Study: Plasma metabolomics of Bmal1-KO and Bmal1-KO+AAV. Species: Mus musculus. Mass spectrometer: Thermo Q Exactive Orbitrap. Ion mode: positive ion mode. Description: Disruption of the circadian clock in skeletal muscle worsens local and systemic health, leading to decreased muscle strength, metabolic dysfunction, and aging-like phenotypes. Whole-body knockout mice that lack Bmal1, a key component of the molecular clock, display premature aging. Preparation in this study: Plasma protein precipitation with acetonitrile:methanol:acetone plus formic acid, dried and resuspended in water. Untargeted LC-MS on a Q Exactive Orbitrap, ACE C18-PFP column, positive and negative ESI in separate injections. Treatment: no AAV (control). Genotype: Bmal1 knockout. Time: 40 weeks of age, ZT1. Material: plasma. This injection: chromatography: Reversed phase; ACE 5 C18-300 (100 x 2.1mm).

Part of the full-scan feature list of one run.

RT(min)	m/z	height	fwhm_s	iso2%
1.57	267.058	1.7e6	3	2
1.69	90.526	9.7e5	53	-
1.70	146.092	1.9e6	3	-
1.70	141.065	1.7e6	3	-
1.70	139.050	1.0e6	3	-
1.72	123.055	2.7e7	3	-
1.72	112.051	8.3e6	3	28
1.72	244.092	7.9e6	3	1
1.86	128.019	9.5e5	53	-
1.87	140.068	2.4e6	6	-
1.87	158.961	1.3e6	50	-
1.89	141.958	7.1e6	1	8
1.89	159.969	3.9e6	1	18
1.89	182.985	1.6e6	1	49
1.93	152.031	2.9e6	3	-
1.93	231.083	1.3e6	3	-
1.94	130.050	2.3e7	3	1
1.94	177.086	1.6e6	1	-
1.94	132.076	1.0e6	1	-
1.96	169.035	6.0e7	3	1
1.96	185.030	2.6e6	4	-
1.96	191.017	1.0e6	3	-
2.00	168.065	1.9e6	3	-
2.03	154.047	2.4e6	4	-
2.03	132.065	2.3e6	4	-
2.03	114.055	2.4e6	4	-
2.08	139.050	6.1e6	3	1
2.11	88.024	9.5e5	44	-
2.11	308.103	1.3e6	5	4
2.14	125.021	1.3e6	4	-
2.14	103.039	1.1e6	5	-
2.22	192.068	1.4e6	3	5
2.22	131.081	1.2e6	3	-
2.24	127.036	1.0e7	3	1
2.24	133.033	2.3e6	2	-
2.24	149.018	1.8e6	2	-
2.25	176.051	1.4e6	2	-
2.25	262.012	9.4e5	3	-
2.25	105.055	2.1e6	3	-
2.25	87.044	1.9e7	3	1
2.27	176.065	1.6e6	4	-
2.27	243.083	2.5e6	4	-
2.27	155.087	1.2e6	4	-
2.28	132.102	8.0e8	5	-
2.28	86.097	1.3e8	5	-
2.28	154.083	1.7e7	4	-
2.29	87.100	7.6e6	5	-
2.29	266.053	1.0e6	6	-
2.29	112.051	5.8e6	5	-
2.29	250.079	4.0e6	5	-
2.29	133.099	2.9e6	4	-
2.31	134.105	2.8e6	5	-
2.31	477.169	1.9e6	4	-
2.31	228.097	9.8e5	5	-
2.43	101.024	9.4e5	3	-
2.47	140.068	1.9e6	21	-
2.48	87.044	4.6e6	4	1
2.48	127.037	4.5e6	3	1
2.48	133.033	1.7e6	3	-
2.48	105.055	1.7e6	3	-
2.48	149.018	1.4e6	3	-
2.48	176.051	1.3e6	3	-
2.51	203.138	1.4e6	2	-
2.52	142.164	4.1e7	2	1
2.52	141.158	4.8e6	2	-
2.52	96.159	3.6e6	2	-
2.54	133.099	4.5e6	8	-
2.55	132.102	1.2e9	7	-
2.55	86.097	1.8e8	7	-
2.55	263.195	1.0e6	5	-
2.55	169.057	9.5e5	3	-
2.55	154.083	2.5e7	7	-
2.55	138.122	1.3e7	7	-
2.56	91.113	1.9e6	4	-
2.56	176.065	1.1e6	9	-
2.58	134.105	4.5e6	8	-
2.60	132.144	2.7e6	4	-
2.66	132.144	1.1e6	3	-
2.68	132.140	9.9e5	2	-
2.85	294.154	3.4e6	6	2
2.87	143.118	9.5e5	8	-
3.00	113.035	4.3e6	4	4
3.01	267.058	1.4e6	4	-
3.01	245.076	1.2e6	4	2
3.04	161.136	1.2e6	9	-
3.06	160.133	1.4e7	9	-
3.14	276.143	1.4e6	5	2
3.15	294.154	6.3e6	5	2
3.20	188.128	2.3e6	6	1
3.36	88.024	1.0e6	45	-
3.36	128.019	9.9e5	195	-
3.53	182.081	2.5e8	5	1
3.53	165.054	4.2e7	5	-
3.53	136.075	2.0e7	5	-
3.53	188.101	1.5e7	5	1
3.53	204.062	1.2e7	5	1
3.53	171.074	2.2e6	5	-
3.53	220.036	1.6e6	5	-
3.53	142.095	1.3e6	5	-
3.53	123.044	4.9e6	5	-
